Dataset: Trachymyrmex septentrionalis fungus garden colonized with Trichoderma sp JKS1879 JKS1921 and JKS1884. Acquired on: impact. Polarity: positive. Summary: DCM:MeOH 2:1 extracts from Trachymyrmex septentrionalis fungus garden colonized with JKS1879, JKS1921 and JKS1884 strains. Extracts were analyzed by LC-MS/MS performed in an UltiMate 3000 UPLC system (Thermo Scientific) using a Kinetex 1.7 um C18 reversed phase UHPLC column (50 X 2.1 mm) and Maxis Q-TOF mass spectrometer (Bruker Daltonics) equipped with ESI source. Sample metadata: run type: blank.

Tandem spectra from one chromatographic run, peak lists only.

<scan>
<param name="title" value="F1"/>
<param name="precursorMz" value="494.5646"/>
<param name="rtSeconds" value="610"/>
<mz>215.030 268.296 270.319 282.312 284.332 298.312 300.324 301.328 492.559 494.563</mz>
<intensity>3.0 3.7 4.7 8.3 3.2 3.6 41.9 4.0 9.9 100.0</intensity>
</scan>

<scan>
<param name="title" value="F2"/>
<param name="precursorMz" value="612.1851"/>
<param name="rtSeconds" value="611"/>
<mz>167.057 239.094 285.008 299.066 303.020 355.070 356.070 608.667 609.668 610.666</mz>
<intensity>38.2 85.0 40.7 33.9 30.1 100.0 27.5 63.1 95.3 26.7</intensity>
</scan>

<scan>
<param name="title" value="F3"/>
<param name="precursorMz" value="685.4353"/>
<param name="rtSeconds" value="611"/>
<mz>109.065 247.091 376.157 665.472 682.727 685.433</mz>
<intensity>0.6 0.5 0.6 0.6 0.6 100.0</intensity>
</scan>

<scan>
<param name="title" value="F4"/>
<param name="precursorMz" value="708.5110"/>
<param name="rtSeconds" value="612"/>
<mz>439.202 495.264 496.267 551.325 552.330 553.329 607.389 608.394 663.453 664.453</mz>
<intensity>19.6 89.6 27.1 100.0 31.5 8.3 80.3 36.5 42.4 21.5</intensity>
</scan>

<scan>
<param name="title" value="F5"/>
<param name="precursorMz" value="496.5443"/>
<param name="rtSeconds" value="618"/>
<mz>268.293 282.313 284.325 285.339 296.331 300.284 300.326 301.330 356.386 494.564</mz>
<intensity>11.6 11.2 6.2 4.7 6.6 5.2 98.4 16.9 7.6 100.0</intensity>
</scan>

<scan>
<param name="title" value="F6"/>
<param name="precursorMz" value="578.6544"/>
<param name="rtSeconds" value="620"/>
<mz>267.272 282.312 295.299 296.329 297.343 300.326 301.331 324.369 576.637 578.647</mz>
<intensity>7.0 5.3 10.3 12.1 5.9 37.8 6.3 6.3 18.0 100.0</intensity>
</scan>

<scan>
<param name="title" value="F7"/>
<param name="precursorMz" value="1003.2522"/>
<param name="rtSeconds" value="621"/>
<mz>299.060 355.069 356.070 357.066 359.027 360.027 371.100 372.103 373.097 1003.245</mz>
<intensity>30.4 64.8 42.5 39.6 34.7 20.1 30.1 27.5 17.6 100.0</intensity>
</scan>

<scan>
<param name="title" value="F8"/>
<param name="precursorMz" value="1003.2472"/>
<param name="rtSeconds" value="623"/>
<mz>239.093 299.063 355.068 356.068 357.072 359.026 360.030 371.101 429.090 1003.244</mz>
<intensity>24.1 40.6 76.9 45.6 23.3 24.4 25.0 26.6 31.9 100.0</intensity>
</scan>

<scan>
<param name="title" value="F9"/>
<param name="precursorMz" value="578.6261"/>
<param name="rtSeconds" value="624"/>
<mz>267.271 268.300 281.293 282.279 295.298 296.327 299.305 300.325 576.647 578.624</mz>
<intensity>7.8 6.7 17.2 61.9 6.1 6.5 25.1 33.4 19.5 100.0</intensity>
</scan>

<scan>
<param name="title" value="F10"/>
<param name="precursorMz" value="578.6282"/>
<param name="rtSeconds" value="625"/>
<mz>267.271 268.302 281.296 282.279 295.295 296.332 299.305 300.326 301.328 576.637</mz>
<intensity>12.5 17.6 27.5 100.0 12.4 24.7 34.3 65.8 17.4 27.5</intensity>
</scan>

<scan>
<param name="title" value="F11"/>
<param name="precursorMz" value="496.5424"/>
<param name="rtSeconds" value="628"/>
<mz>268.312 282.317 283.316 284.326 296.329 300.324 301.327 357.391 494.564 496.548</mz>
<intensity>3.5 10.4 4.0 5.5 4.1 100.0 16.7 2.9 68.2 10.8</intensity>
</scan>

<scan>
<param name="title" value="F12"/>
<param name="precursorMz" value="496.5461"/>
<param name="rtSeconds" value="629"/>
<mz>268.295 282.316 284.326 296.332 300.325 301.329 338.377 353.404 494.565 496.539</mz>
<intensity>2.6 8.4 4.3 5.1 100.0 21.0 5.5 2.6 65.0 7.5</intensity>
</scan>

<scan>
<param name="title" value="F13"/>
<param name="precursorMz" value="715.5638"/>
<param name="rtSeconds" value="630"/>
<mz>159.085 415.297 418.310 432.306 433.240 433.307 434.308 435.307 713.501 715.565</mz>
<intensity>5.5 5.6 5.6 6.2 5.9 100.0 29.7 7.0 5.6 55.2</intensity>
</scan>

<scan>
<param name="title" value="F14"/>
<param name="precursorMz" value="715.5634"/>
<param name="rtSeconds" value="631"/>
<mz>146.000 175.118 184.087 226.952 384.138 433.304 434.312 435.309 699.521 715.570</mz>
<intensity>5.2 4.9 5.3 4.4 4.4 100.0 28.9 22.0 6.2 31.4</intensity>
</scan>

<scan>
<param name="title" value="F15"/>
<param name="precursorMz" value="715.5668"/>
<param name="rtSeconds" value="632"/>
<mz>132.060 144.989 197.069 203.060 433.308 434.307 577.528 697.568 713.538 715.565</mz>
<intensity>4.6 4.3 5.6 4.8 100.0 18.8 6.3 5.1 4.7 44.5</intensity>
</scan>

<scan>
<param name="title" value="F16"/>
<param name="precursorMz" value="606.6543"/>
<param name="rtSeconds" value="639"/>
<mz>267.269 284.328 296.328 323.326 324.336 352.356 352.395 604.632 604.670 606.655</mz>
<intensity>4.5 2.0 3.9 4.8 1.9 2.2 3.1 2.0 3.3 100.0</intensity>
</scan>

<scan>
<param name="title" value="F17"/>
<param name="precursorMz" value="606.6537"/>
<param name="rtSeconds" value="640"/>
<mz>267.268 284.331 296.333 323.335 340.390 352.392 354.372 590.658 604.674 606.652</mz>
<intensity>4.5 2.3 6.9 6.8 2.7 5.0 2.6 3.4 3.2 100.0</intensity>
</scan>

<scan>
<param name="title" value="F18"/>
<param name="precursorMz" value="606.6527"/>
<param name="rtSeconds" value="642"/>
<mz>267.268 296.332 323.332 328.359 340.394 352.393 355.065 604.630 604.669 606.655</mz>
<intensity>3.6 4.0 5.0 2.9 1.9 3.8 1.9 2.6 2.0 100.0</intensity>
</scan>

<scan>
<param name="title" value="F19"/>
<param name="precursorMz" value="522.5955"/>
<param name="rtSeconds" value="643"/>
<mz>239.232 268.298 269.302 270.316 271.314 284.324 296.330 297.336 520.578 522.595</mz>
<intensity>1.4 8.2 1.6 4.6 2.0 1.8 7.5 1.6 7.0 100.0</intensity>
</scan>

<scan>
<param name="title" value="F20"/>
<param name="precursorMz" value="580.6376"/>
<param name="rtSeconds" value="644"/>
<mz>268.300 282.279 296.332 299.306 300.326 301.329 352.387 562.624 578.650 580.637</mz>
<intensity>9.8 8.9 14.4 6.7 41.9 8.2 5.1 7.5 100.0 65.9</intensity>
</scan>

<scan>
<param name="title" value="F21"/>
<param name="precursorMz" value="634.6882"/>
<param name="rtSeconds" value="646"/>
<mz>123.051 242.203 279.257 282.310 295.163 314.270 323.343 354.363 356.384 634.681</mz>
<intensity>5.1 5.6 6.1 5.9 9.8 5.3 5.3 6.9 15.1 100.0</intensity>
</scan>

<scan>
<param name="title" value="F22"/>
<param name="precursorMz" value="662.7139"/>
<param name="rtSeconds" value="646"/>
<mz>282.311 284.334 300.324 318.289 323.321 324.378 340.385 495.257 551.529 628.590</mz>
<intensity>22.5 21.8 100.0 24.9 29.0 23.9 28.0 22.9 22.5 22.5</intensity>
</scan>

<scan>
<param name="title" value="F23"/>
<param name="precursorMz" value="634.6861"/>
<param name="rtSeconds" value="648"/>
<mz>226.948 295.301 326.378 327.382 356.382 565.439 632.680 632.736 633.154 634.681</mz>
<intensity>7.7 6.4 9.5 8.0 8.3 7.0 13.0 10.4 10.0 100.0</intensity>
</scan>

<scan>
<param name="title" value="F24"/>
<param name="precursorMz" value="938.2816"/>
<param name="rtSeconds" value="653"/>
<mz>237.079 238.079 285.008 299.060 355.070 356.067 359.027 371.099 372.103 429.090</mz>
<intensity>100.0 23.6 20.4 53.8 100.0 45.3 49.5 62.5 25.0 30.9</intensity>
</scan>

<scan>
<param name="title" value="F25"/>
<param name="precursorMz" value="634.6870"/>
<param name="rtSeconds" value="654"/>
<mz>256.302 267.275 295.294 323.319 324.362 326.374 352.389 356.384 632.700 634.685</mz>
<intensity>8.7 8.2 14.4 9.7 9.2 10.1 7.9 17.0 10.7 100.0</intensity>
</scan>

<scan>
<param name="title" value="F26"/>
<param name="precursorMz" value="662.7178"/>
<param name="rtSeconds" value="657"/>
<mz>270.313 282.319 297.081 311.290 323.323 551.323 592.480 646.711 660.702 662.714</mz>
<intensity>7.8 7.0 6.2 6.4 5.6 5.1 5.2 6.4 20.8 100.0</intensity>
</scan>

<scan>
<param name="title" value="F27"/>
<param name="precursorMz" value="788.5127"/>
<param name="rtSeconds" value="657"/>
<mz>124.944 146.982 184.075 327.231 441.240 463.213 506.254 731.502 731.534 745.485</mz>
<intensity>11.8 11.6 100.0 7.8 10.4 12.3 17.6 9.6 10.1 10.5</intensity>
</scan>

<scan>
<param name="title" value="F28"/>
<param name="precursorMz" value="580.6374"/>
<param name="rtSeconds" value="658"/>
<mz>268.297 282.280 296.330 300.324 301.331 324.359 328.357 562.631 578.649 580.636</mz>
<intensity>9.4 6.6 10.9 39.0 10.0 16.2 7.5 11.8 100.0 89.8</intensity>
</scan>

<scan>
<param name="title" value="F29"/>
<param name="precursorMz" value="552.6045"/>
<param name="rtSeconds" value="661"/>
<mz>267.267 284.334 296.329 297.335 300.325 356.386 357.393 534.592 550.626 552.606</mz>
<intensity>15.1 5.3 74.2 17.9 8.7 35.1 9.6 10.2 90.4 100.0</intensity>
</scan>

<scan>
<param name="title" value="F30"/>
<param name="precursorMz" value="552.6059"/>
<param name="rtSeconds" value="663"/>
<mz>267.267 296.331 297.334 300.328 356.388 357.388 534.593 535.601 550.624 552.605</mz>
<intensity>13.1 73.7 18.4 11.6 32.4 6.9 10.7 5.2 74.3 100.0</intensity>
</scan>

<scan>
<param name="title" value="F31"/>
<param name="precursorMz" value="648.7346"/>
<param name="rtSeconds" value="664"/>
<mz>105.071 125.104 125.943 285.298 310.306 328.357 340.398 632.674 646.722 648.732</mz>
<intensity>5.1 4.9 5.0 5.2 4.6 4.6 11.6 5.5 26.0 100.0</intensity>
</scan>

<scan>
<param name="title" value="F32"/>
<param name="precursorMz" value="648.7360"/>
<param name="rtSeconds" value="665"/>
<mz>123.121 267.262 282.312 284.295 296.329 471.545 586.622 646.474 646.720 648.736</mz>
<intensity>4.2 3.7 8.2 8.4 3.8 4.1 3.8 4.2 16.9 100.0</intensity>
</scan>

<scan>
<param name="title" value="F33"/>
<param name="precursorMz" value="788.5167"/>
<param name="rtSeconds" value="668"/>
<mz>146.987 167.984 184.075 185.079 185.986 213.010 327.209 441.238 506.265 788.525</mz>
<intensity>5.2 6.6 100.0 17.4 4.9 4.9 6.5 15.5 15.5 49.4</intensity>
</scan>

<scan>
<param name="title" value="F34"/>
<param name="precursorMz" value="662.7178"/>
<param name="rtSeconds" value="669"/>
<mz>300.327 352.395 356.354 577.601 591.523 660.597 660.712 662.718</mz>
<intensity>17.0 5.2 5.3 5.2 4.5 4.9 8.4 100.0</intensity>
</scan>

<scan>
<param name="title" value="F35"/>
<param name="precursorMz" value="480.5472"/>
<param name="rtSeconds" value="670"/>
<mz>228.271 244.269 256.301 310.346 312.362 328.356 329.366 338.373 356.389 480.548</mz>
<intensity>3.8 2.9 3.3 5.4 3.6 24.9 4.3 4.0 5.3 100.0</intensity>
</scan>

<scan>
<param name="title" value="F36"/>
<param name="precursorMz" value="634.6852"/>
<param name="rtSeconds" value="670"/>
<mz>97.106 272.304 273.297 279.119 298.313 338.379 352.396 356.381 632.703 634.681</mz>
<intensity>9.2 6.4 7.8 6.7 8.3 7.3 9.1 17.4 7.2 100.0</intensity>
</scan>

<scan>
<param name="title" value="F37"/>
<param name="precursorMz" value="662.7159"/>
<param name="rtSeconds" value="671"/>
<mz>209.077 279.021 284.329 300.296 300.336 323.327 340.382 352.385 646.732 662.716</mz>
<intensity>5.5 5.3 5.2 5.5 6.6 5.3 13.0 8.6 6.0 100.0</intensity>
</scan>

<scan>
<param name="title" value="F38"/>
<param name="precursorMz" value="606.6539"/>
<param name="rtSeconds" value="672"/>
<mz>267.268 284.333 296.335 323.332 324.328 352.396 590.655 604.641 604.676 606.655</mz>
<intensity>5.9 3.5 3.4 4.6 3.0 3.4 5.9 2.5 3.1 100.0</intensity>
</scan>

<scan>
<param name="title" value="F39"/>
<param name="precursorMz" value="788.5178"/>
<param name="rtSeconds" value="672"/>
<mz>125.001 146.987 167.985 184.074 185.078 185.985 327.231 441.238 506.272 788.520</mz>
<intensity>4.3 14.1 7.1 100.0 10.0 6.2 5.3 6.3 7.7 41.6</intensity>
</scan>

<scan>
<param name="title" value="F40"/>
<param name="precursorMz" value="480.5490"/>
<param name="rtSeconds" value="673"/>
<mz>115.137 228.263 244.267 300.325 310.348 328.359 329.359 356.387 478.552 480.548</mz>
<intensity>3.6 3.0 3.7 4.0 8.4 28.9 9.8 9.3 3.1 100.0</intensity>
</scan>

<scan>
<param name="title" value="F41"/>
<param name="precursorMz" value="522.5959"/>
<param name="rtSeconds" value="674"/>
<mz>239.236 268.302 270.315 296.330 297.337 328.354 356.388 506.561 520.584 522.595</mz>
<intensity>1.4 6.3 2.8 9.2 1.3 1.5 1.5 1.9 4.1 100.0</intensity>
</scan>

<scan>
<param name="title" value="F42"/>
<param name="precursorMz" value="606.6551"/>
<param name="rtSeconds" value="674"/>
<mz>267.270 296.333 323.329 324.350 352.392 590.653 591.649 604.638 604.669 606.656</mz>
<intensity>5.0 6.7 5.7 2.5 4.7 5.3 1.9 3.1 5.0 100.0</intensity>
</scan>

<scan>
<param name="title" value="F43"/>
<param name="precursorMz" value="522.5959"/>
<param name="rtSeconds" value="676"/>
<mz>239.240 268.298 269.305 270.313 272.292 296.327 297.323 328.358 520.580 522.594</mz>
<intensity>1.6 8.0 1.4 6.0 1.5 5.5 1.6 2.9 4.3 100.0</intensity>
</scan>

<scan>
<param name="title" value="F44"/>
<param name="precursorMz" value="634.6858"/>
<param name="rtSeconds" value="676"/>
<mz>298.307 300.319 324.363 338.371 341.393 352.396 356.389 618.689 632.695 634.686</mz>
<intensity>9.4 12.0 9.0 13.9 8.4 10.9 22.0 14.3 21.9 100.0</intensity>
</scan>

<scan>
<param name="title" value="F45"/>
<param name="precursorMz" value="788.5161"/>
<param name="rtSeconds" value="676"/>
<mz>146.988 167.979 184.074 185.080 327.226 441.237 463.210 506.256 731.496 788.513</mz>
<intensity>4.3 9.3 100.0 4.5 9.0 4.8 6.2 5.5 6.1 25.5</intensity>
</scan>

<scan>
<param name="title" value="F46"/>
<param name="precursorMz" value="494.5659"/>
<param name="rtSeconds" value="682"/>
<mz>240.271 268.301 282.328 283.326 284.327 296.327 300.325 301.331 492.551 494.564</mz>
<intensity>5.3 6.0 4.5 4.5 4.6 7.0 38.3 8.3 8.3 100.0</intensity>
</scan>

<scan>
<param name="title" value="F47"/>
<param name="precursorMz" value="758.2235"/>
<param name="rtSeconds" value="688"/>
<mz>167.058 184.075 225.044 239.095 299.061 300.061 355.069 356.073 359.028 415.035</mz>
<intensity>34.3 97.7 23.3 42.6 100.0 28.0 29.6 16.2 51.9 23.9</intensity>
</scan>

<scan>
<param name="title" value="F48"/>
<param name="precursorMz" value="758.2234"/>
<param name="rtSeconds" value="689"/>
<mz>167.058 184.075 225.043 239.096 299.062 300.062 355.069 359.026 360.030 415.038</mz>
<intensity>36.4 100.0 21.6 38.8 76.9 21.2 20.4 39.6 12.9 14.9</intensity>
</scan>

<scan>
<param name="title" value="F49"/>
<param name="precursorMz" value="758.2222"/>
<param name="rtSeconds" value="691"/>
<mz>167.058 184.075 225.043 239.096 299.062 300.064 355.068 359.028 360.030 415.035</mz>
<intensity>39.1 100.0 16.4 34.6 76.7 27.0 20.6 51.3 16.9 23.1</intensity>
</scan>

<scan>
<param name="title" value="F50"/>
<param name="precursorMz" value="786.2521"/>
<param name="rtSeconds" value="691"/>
<mz>125.006 146.985 167.983 184.076 185.079 434.324 441.238 506.257 715.572 784.592</mz>
<intensity>2.5 2.8 2.3 100.0 10.6 2.5 2.7 3.4 3.3 2.5</intensity>
</scan>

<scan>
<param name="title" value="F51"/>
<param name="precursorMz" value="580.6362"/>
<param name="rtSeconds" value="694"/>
<mz>267.266 268.303 282.313 296.332 300.324 301.332 324.360 352.395 578.653 580.637</mz>
<intensity>8.4 7.2 11.4 8.9 41.5 17.6 20.0 7.6 100.0 79.4</intensity>
</scan>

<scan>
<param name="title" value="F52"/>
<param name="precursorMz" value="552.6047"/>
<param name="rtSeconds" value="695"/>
<mz>267.267 296.331 297.331 300.323 314.305 356.386 357.382 534.599 550.621 552.603</mz>
<intensity>15.5 72.4 15.1 8.2 5.6 26.4 5.4 7.0 88.6 100.0</intensity>
</scan>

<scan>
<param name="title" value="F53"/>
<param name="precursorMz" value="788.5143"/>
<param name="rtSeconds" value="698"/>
<mz>147.996 167.985 184.075 185.080 237.075 266.252 506.262 733.515 785.611 788.518</mz>
<intensity>2.7 8.4 100.0 14.9 3.0 2.4 7.8 2.3 2.8 32.4</intensity>
</scan>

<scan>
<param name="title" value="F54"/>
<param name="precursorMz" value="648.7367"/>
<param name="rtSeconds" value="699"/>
<mz>110.099 165.154 170.031 199.002 254.275 325.362 340.357 341.410 646.695 648.735</mz>
<intensity>4.6 6.0 4.9 4.8 8.1 6.9 4.9 6.1 12.2 100.0</intensity>
</scan>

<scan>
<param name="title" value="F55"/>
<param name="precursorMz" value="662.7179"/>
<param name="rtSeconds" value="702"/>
<mz>165.167 169.192 323.329 338.367 339.384 340.398 347.184 536.630 562.591 662.717</mz>
<intensity>6.7 7.3 6.7 9.7 6.2 7.3 5.8 7.6 6.1 100.0</intensity>
</scan>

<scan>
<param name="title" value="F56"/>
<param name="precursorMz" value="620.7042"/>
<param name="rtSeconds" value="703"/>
<mz>282.311 300.325 301.326 340.402 415.966 475.989 540.003 558.015 618.693 620.704</mz>
<intensity>2.7 13.7 4.4 2.3 2.4 2.0 7.2 2.7 5.8 100.0</intensity>
</scan>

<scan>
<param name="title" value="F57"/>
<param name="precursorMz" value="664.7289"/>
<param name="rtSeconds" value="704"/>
<mz>165.099 174.192 282.321 284.290 311.291 338.374 340.367 495.260 662.716 664.726</mz>
<intensity>6.6 6.1 7.1 6.5 12.0 6.6 6.9 12.6 100.0 60.5</intensity>
</scan>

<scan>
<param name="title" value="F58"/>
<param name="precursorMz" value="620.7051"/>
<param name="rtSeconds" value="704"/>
<mz>300.294 300.327 301.327 312.358 393.966 477.999 540.004 558.017 618.691 620.702</mz>
<intensity>2.9 16.4 4.8 2.6 2.2 2.8 7.0 3.7 2.5 100.0</intensity>
</scan>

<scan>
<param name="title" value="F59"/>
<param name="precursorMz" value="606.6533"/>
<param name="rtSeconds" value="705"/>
<mz>267.267 268.265 296.331 300.324 323.330 324.335 340.390 590.662 604.646 606.653</mz>
<intensity>8.0 3.1 4.3 3.8 7.7 3.1 3.5 2.9 4.1 100.0</intensity>
</scan>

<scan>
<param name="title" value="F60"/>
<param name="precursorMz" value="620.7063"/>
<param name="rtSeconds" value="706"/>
<mz>300.325 301.327 415.973 457.975 477.978 540.004 558.022 605.642 618.683 620.707</mz>
<intensity>13.3 1.9 1.8 1.8 2.0 7.8 4.3 2.1 2.4 100.0</intensity>
</scan>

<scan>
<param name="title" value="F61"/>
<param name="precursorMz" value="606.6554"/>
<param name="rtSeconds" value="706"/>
<mz>267.265 284.327 296.330 323.332 326.378 328.351 340.393 590.666 604.673 606.653</mz>
<intensity>6.4 3.5 3.4 4.4 4.0 4.5 4.6 5.2 3.2 100.0</intensity>
</scan>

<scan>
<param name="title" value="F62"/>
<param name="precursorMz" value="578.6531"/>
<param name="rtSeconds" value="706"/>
<mz>256.299 270.315 282.312 284.334 295.292 296.323 300.325 352.393 576.631 578.652</mz>
<intensity>5.3 12.6 6.9 5.3 4.6 8.9 33.5 7.0 13.2 100.0</intensity>
</scan>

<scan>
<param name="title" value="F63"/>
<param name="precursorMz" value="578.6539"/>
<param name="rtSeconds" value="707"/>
<mz>239.239 270.314 282.314 296.331 300.325 324.359 326.372 352.390 576.643 578.652</mz>
<intensity>5.4 7.8 6.9 10.6 27.2 8.8 7.4 5.2 16.3 100.0</intensity>
</scan>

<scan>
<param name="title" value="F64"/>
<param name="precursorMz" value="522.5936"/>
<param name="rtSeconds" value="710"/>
<mz>198.223 239.237 268.301 270.316 282.310 296.330 301.332 328.355 520.588 522.595</mz>
<intensity>1.7 2.6 6.9 2.5 3.1 10.5 1.7 3.5 3.3 100.0</intensity>
</scan>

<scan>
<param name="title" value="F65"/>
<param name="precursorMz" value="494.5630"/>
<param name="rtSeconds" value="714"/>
<mz>224.901 242.282 244.272 270.319 296.334 300.322 338.384 453.780 492.542 494.563</mz>
<intensity>4.3 6.9 4.7 5.0 5.3 11.5 8.3 5.0 6.9 100.0</intensity>
</scan>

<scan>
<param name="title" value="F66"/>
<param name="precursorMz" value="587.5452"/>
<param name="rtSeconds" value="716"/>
<mz>121.105 147.126 174.055 284.328 338.388 340.397 528.457 546.950 584.594 587.545</mz>
<intensity>14.6 10.9 10.4 16.2 8.9 10.2 8.9 8.5 15.7 100.0</intensity>
</scan>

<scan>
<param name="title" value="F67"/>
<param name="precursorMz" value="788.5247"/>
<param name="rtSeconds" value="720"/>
<mz>146.987 151.153 167.984 184.075 185.080 441.236 506.249 788.523</mz>
<intensity>2.8 2.2 6.2 100.0 15.7 2.4 3.3 14.5</intensity>
</scan>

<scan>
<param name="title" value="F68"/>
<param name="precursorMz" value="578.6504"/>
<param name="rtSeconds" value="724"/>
<mz>267.266 268.299 270.313 296.303 296.325 300.328 324.363 326.379 576.642 578.658</mz>
<intensity>6.7 5.6 9.5 5.2 6.6 25.5 12.1 8.9 16.8 100.0</intensity>
</scan>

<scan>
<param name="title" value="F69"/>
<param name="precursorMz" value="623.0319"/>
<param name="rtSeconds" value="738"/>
<mz>331.953 393.971 415.975 455.990 475.995 477.989 540.004 541.008 558.016 623.033</mz>
<intensity>12.5 18.5 15.4 17.4 14.6 39.9 83.8 16.2 28.5 100.0</intensity>
</scan>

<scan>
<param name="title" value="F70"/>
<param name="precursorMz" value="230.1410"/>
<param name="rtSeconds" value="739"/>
<mz>107.047 107.065 124.090 125.096 131.065 148.089 149.084 172.088 189.115 230.140</mz>
<intensity>4.2 33.0 50.0 6.7 5.9 46.3 21.0 12.6 10.6 100.0</intensity>
</scan>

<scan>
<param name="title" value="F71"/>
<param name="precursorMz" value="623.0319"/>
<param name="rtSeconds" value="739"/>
<mz>331.958 393.970 413.977 415.973 455.984 475.994 477.988 540.005 558.015 623.034</mz>
<intensity>12.7 22.8 13.1 18.9 19.1 24.4 31.1 100.0 26.7 84.5</intensity>
</scan>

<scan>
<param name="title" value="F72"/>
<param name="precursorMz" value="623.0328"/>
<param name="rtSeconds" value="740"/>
<mz>331.953 393.969 415.970 455.987 475.993 477.989 540.005 541.005 558.017 623.031</mz>
<intensity>14.9 18.5 15.7 20.6 23.9 41.7 100.0 14.5 27.6 96.7</intensity>
</scan>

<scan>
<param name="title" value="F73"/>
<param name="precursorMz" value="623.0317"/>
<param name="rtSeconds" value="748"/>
<mz>331.952 393.970 413.977 415.971 455.987 475.994 477.989 540.007 558.016 623.033</mz>
<intensity>10.5 21.0 11.5 12.3 17.7 15.4 35.3 99.4 27.5 100.0</intensity>
</scan>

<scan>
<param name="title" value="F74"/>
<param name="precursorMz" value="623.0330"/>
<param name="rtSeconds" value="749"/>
<mz>331.954 393.969 413.974 415.973 455.987 475.992 477.989 540.006 558.016 623.032</mz>
<intensity>12.3 22.6 13.0 14.4 19.1 22.3 41.0 100.0 35.2 93.4</intensity>
</scan>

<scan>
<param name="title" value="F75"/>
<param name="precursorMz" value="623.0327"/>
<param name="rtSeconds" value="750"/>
<mz>393.971 413.976 415.970 455.986 475.993 477.989 540.006 541.008 558.017 623.032</mz>
<intensity>20.4 17.1 12.0 22.0 22.5 40.4 98.8 13.3 40.9 100.0</intensity>
</scan>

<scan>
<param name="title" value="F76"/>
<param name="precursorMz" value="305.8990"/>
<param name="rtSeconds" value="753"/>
<mz>97.970 172.862 189.879 208.884 215.900 226.895 244.909 254.882 260.948 282.881</mz>
<intensity>7.6 13.9 10.2 9.8 14.2 100.0 9.1 11.0 8.9 13.5</intensity>
</scan>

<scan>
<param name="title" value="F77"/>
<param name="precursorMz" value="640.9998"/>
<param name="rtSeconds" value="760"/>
<mz>266.923 307.936 455.988 496.764 525.683 537.179 602.024 603.028 618.933 622.018</mz>
<intensity>24.2 14.5 30.5 12.7 12.8 16.3 100.0 19.4 14.5 34.9</intensity>
</scan>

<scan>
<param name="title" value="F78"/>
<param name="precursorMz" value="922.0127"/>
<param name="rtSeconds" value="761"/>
<mz>225.900 250.903 266.921 602.033 622.025 677.989 705.982 744.835 914.879 922.014</mz>
<intensity>5.9 6.6 6.1 8.6 22.7 6.5 14.6 6.5 6.2 100.0</intensity>
</scan>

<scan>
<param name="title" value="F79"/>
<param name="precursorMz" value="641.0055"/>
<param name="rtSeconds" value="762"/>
<mz>151.083 250.938 318.920 458.714 460.766 544.708 562.013 602.021 603.017 622.021</mz>
<intensity>10.1 14.1 10.0 12.3 10.7 10.1 10.9 100.0 15.1 27.0</intensity>
</scan>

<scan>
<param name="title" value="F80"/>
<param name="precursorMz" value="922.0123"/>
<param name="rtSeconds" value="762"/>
<mz>175.040 209.981 470.376 533.996 546.609 602.027 620.317 622.028 705.967 922.010</mz>
<intensity>6.8 6.4 6.9 7.6 6.7 8.1 7.0 11.7 9.6 100.0</intensity>
</scan>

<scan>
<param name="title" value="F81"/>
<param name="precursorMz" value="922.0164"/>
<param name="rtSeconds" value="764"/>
<mz>448.267 457.500 579.883 622.025 623.026 689.554 706.025 788.868 845.668 922.014</mz>
<intensity>5.7 6.5 6.2 17.5 6.7 6.7 10.4 6.5 6.3 100.0</intensity>
</scan>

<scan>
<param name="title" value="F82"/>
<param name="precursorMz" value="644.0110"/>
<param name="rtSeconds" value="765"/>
<mz>266.917 331.957 408.772 562.020 582.007 599.967 602.020 622.021 623.034 644.011</mz>
<intensity>8.3 9.8 8.7 15.1 11.0 9.0 62.3 11.3 9.4 100.0</intensity>
</scan>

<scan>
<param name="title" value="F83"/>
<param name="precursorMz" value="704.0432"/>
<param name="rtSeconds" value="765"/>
<mz>217.122 470.460 495.157 523.411 582.023 602.020 622.039 644.011 644.998 685.958</mz>
<intensity>6.0 6.5 6.2 7.1 6.2 22.1 22.6 100.0 14.7 9.0</intensity>
</scan>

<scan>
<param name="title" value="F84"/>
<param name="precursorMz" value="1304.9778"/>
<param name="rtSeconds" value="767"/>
<mz>622.024 623.032 683.955 701.961 702.949 703.957 704.955 713.977 1062.667 1304.985</mz>
<intensity>34.5 14.1 23.6 100.0 8.3 37.6 9.6 9.6 7.4 15.4</intensity>
</scan>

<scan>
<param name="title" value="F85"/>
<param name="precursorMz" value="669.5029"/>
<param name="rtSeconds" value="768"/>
<mz>359.034 540.001 578.184 602.018 603.022 619.919 621.959 622.027 623.032 624.035</mz>
<intensity>2.9 5.2 3.1 11.6 3.7 3.8 3.0 100.0 11.8 3.9</intensity>
</scan>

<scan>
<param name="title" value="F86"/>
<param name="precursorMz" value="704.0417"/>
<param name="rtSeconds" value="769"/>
<mz>405.936 455.996 489.460 507.405 538.757 602.020 603.020 622.029 644.016 685.982</mz>
<intensity>5.7 6.2 7.5 10.0 6.3 29.9 9.1 12.8 100.0 10.0</intensity>
</scan>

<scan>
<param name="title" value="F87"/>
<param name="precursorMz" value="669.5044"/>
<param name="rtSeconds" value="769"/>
<mz>481.738 540.008 582.017 602.025 616.685 622.031 623.035 624.033 639.490 648.980</mz>
<intensity>4.7 6.7 5.7 17.6 4.1 100.0 10.8 7.6 4.4 6.6</intensity>
</scan>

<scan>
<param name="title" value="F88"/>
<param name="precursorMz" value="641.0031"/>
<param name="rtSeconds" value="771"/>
<mz>309.834 488.934 518.014 540.009 582.025 601.945 602.021 603.026 604.037 622.020</mz>
<intensity>3.7 3.9 4.1 6.0 8.3 5.4 100.0 10.9 3.9 4.0</intensity>
</scan>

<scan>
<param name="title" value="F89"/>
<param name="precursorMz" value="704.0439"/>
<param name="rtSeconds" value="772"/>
<mz>190.114 240.912 554.083 582.027 602.022 603.021 622.020 644.014 645.006 658.001</mz>
<intensity>6.6 8.3 8.4 8.6 36.5 9.9 10.7 100.0 12.8 7.5</intensity>
</scan>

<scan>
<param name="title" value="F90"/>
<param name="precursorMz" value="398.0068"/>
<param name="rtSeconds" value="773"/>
<mz>113.968 115.964 131.975 133.973 150.990 151.983 246.922 353.957 373.960 393.979</mz>
<intensity>13.7 36.4 19.6 100.0 13.0 75.4 13.9 15.8 26.1 19.6</intensity>
</scan>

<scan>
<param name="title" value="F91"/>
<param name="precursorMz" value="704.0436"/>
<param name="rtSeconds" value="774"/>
<mz>344.954 414.966 504.714 520.351 539.982 600.141 602.016 622.039 644.009 644.999</mz>
<intensity>4.8 5.1 5.4 5.5 6.9 5.0 28.9 18.9 100.0 11.2</intensity>
</scan>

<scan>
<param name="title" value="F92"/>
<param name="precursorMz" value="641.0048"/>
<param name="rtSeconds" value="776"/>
<mz>436.896 477.989 539.999 542.012 561.985 582.017 602.024 603.029 622.021 641.006</mz>
<intensity>4.5 4.5 8.9 4.3 4.0 6.7 100.0 23.5 7.5 16.4</intensity>
</scan>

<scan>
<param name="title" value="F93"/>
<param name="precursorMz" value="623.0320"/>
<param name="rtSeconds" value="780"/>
<mz>331.953 393.969 413.976 415.972 455.987 475.993 477.988 540.005 558.017 623.032</mz>
<intensity>13.0 22.5 16.4 16.9 21.3 26.9 39.8 100.0 36.0 90.7</intensity>
</scan>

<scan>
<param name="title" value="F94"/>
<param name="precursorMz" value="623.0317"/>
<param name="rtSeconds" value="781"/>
<mz>331.953 393.969 413.976 415.972 455.986 475.994 477.989 540.006 558.017 623.032</mz>
<intensity>12.6 21.2 12.2 13.8 20.8 22.3 39.8 100.0 34.4 93.2</intensity>
</scan>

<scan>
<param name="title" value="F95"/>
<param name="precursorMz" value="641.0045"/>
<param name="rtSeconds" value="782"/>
<mz>539.966 540.005 582.016 600.698 602.026 603.030 621.955 622.021 637.969 641.006</mz>
<intensity>5.3 8.3 7.9 7.4 100.0 21.5 5.3 9.4 7.3 22.7</intensity>
</scan>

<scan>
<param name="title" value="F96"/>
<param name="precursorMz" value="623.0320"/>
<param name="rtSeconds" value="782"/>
<mz>331.953 393.970 413.975 415.971 455.986 475.993 477.988 540.005 558.017 623.031</mz>
<intensity>12.3 24.7 14.3 14.6 19.7 26.2 40.6 100.0 32.4 94.6</intensity>
</scan>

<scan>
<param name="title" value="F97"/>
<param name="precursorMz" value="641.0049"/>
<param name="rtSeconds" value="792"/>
<mz>288.938 309.150 373.963 441.983 519.994 540.009 582.018 602.023 603.025 640.999</mz>
<intensity>6.0 5.8 6.7 5.7 6.9 5.8 7.3 100.0 23.5 10.5</intensity>
</scan>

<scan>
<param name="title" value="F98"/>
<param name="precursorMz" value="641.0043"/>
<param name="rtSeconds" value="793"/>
<mz>455.991 518.004 521.016 538.006 542.018 602.025 603.023 619.962 622.032 641.008</mz>
<intensity>9.0 8.2 8.1 8.6 10.2 100.0 17.5 8.6 14.2 9.9</intensity>
</scan>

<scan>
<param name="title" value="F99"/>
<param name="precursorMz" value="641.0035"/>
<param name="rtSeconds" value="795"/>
<mz>455.997 517.993 522.000 540.006 602.024 603.033 622.019 623.037 637.978 641.002</mz>
<intensity>7.9 8.0 7.1 9.2 100.0 17.6 7.4 8.8 9.0 17.7</intensity>
</scan>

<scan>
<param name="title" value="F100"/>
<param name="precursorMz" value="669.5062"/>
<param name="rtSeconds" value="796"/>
<mz>151.975 415.970 484.671 540.008 558.015 602.015 622.030 623.026 640.992 659.983</mz>
<intensity>5.5 6.4 5.7 14.0 10.5 14.7 100.0 13.2 8.1 7.5</intensity>
</scan>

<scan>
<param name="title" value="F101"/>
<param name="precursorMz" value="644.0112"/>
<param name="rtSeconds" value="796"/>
<mz>356.920 518.008 540.003 542.001 562.019 602.025 603.023 622.012 637.973 644.017</mz>
<intensity>6.4 6.5 17.2 9.1 6.6 85.8 15.6 10.0 8.2 100.0</intensity>
</scan>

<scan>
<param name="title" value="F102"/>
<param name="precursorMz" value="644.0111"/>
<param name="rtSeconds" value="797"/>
<mz>125.992 455.991 461.910 518.015 519.991 581.996 602.023 603.039 640.966 644.009</mz>
<intensity>5.4 5.3 5.6 5.4 5.4 7.2 51.4 5.4 5.4 100.0</intensity>
</scan>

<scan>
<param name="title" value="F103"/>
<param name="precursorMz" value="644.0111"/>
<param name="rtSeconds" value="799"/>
<mz>393.966 434.014 475.245 501.985 541.987 582.016 602.023 603.033 615.975 644.011</mz>
<intensity>6.4 7.1 6.9 8.2 9.7 16.4 73.7 13.6 6.4 100.0</intensity>
</scan>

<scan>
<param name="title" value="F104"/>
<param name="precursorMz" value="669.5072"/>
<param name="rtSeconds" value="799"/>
<mz>193.125 206.973 455.981 477.990 540.011 558.006 602.019 622.030 623.034 624.032</mz>
<intensity>6.1 6.0 5.8 6.8 10.0 10.6 35.0 100.0 16.8 6.5</intensity>
</scan>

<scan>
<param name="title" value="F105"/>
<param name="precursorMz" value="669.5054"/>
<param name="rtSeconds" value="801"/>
<mz>287.956 292.939 455.997 477.982 540.004 601.932 602.018 621.943 622.032 623.021</mz>
<intensity>4.7 7.3 11.1 6.1 14.9 4.7 15.3 6.1 100.0 12.0</intensity>
</scan>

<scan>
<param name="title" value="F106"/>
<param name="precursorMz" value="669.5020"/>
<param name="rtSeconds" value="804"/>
<mz>515.919 562.757 602.029 603.021 622.031 622.979 623.034 625.075 640.982 641.433</mz>
<intensity>6.4 5.7 10.7 7.1 100.0 5.6 18.9 6.3 7.0 5.9</intensity>
</scan>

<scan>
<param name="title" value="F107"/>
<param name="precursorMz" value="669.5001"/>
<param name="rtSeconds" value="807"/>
<mz>353.935 393.970 493.959 540.002 582.033 600.810 602.015 603.015 622.031 623.021</mz>
<intensity>6.7 9.9 6.4 9.3 6.9 7.8 13.7 10.4 100.0 13.8</intensity>
</scan>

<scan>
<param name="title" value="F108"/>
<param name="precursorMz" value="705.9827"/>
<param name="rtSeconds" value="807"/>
<mz>358.838 519.984 534.823 539.997 602.018 610.354 622.023 644.012 645.020 685.958</mz>
<intensity>4.6 4.2 4.2 4.2 31.0 4.6 7.4 100.0 11.3 4.5</intensity>
</scan>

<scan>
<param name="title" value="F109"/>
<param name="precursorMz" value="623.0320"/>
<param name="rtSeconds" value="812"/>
<mz>331.953 393.970 413.977 415.971 455.987 475.993 477.989 540.006 558.016 623.033</mz>
<intensity>14.7 24.2 16.7 14.1 23.0 23.5 39.5 100.0 34.3 89.6</intensity>
</scan>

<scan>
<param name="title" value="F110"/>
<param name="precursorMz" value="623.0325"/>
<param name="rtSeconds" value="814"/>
<mz>331.954 393.970 413.976 415.972 455.986 475.994 477.988 540.006 558.016 623.033</mz>
<intensity>13.0 21.4 14.6 15.8 20.3 21.6 39.5 100.0 34.1 96.1</intensity>
</scan>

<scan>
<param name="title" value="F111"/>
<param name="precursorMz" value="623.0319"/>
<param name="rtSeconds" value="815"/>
<mz>393.969 413.976 415.971 455.986 475.994 477.988 540.006 541.007 558.017 623.032</mz>
<intensity>24.5 17.4 13.7 22.5 22.8 38.3 100.0 13.5 33.4 90.9</intensity>
</scan>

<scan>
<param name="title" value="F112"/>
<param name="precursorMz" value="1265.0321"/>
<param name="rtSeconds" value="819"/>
<mz>291.038 622.027 622.093 643.944 644.010 645.010 681.784 792.667 817.561 1062.152</mz>
<intensity>6.1 10.9 6.0 8.3 100.0 18.4 6.6 8.5 6.2 6.4</intensity>
</scan>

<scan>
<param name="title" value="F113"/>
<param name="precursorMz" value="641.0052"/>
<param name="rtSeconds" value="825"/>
<mz>300.040 479.869 540.010 562.008 582.019 602.027 602.951 603.023 622.025 641.010</mz>
<intensity>4.3 4.7 9.7 4.8 10.3 100.0 4.8 11.5 5.1 15.9</intensity>
</scan>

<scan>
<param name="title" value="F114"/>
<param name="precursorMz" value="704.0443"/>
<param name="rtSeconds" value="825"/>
<mz>297.974 489.056 518.007 555.907 582.027 583.012 602.017 603.029 644.012 645.024</mz>
<intensity>7.9 7.4 9.3 7.0 8.0 6.4 20.6 6.4 100.0 11.3</intensity>
</scan>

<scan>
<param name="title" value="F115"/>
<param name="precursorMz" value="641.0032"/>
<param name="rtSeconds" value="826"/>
<mz>125.999 454.999 518.014 562.025 582.013 602.021 603.022 604.009 622.027 641.001</mz>
<intensity>4.9 5.2 6.9 4.5 7.4 100.0 29.7 5.4 5.2 9.7</intensity>
</scan>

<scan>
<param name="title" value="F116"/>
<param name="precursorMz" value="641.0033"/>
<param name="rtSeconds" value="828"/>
<mz>265.925 517.994 522.005 539.990 562.011 582.012 583.024 602.020 603.029 603.989</mz>
<intensity>6.1 16.0 6.9 6.7 7.2 13.0 8.2 100.0 10.7 5.8</intensity>
</scan>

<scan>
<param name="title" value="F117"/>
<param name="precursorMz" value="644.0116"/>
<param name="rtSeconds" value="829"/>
<mz>120.980 191.969 371.987 413.976 582.005 602.022 603.009 603.047 639.975 644.014</mz>
<intensity>6.9 8.1 6.7 8.8 6.9 46.1 7.6 7.9 10.2 100.0</intensity>
</scan>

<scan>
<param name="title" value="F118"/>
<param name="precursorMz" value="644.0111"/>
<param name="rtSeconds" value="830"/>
<mz>127.043 205.958 393.956 432.969 540.002 581.997 602.030 603.079 604.017 644.011</mz>
<intensity>7.2 6.9 9.7 6.9 12.0 9.6 73.5 7.3 9.1 100.0</intensity>
</scan>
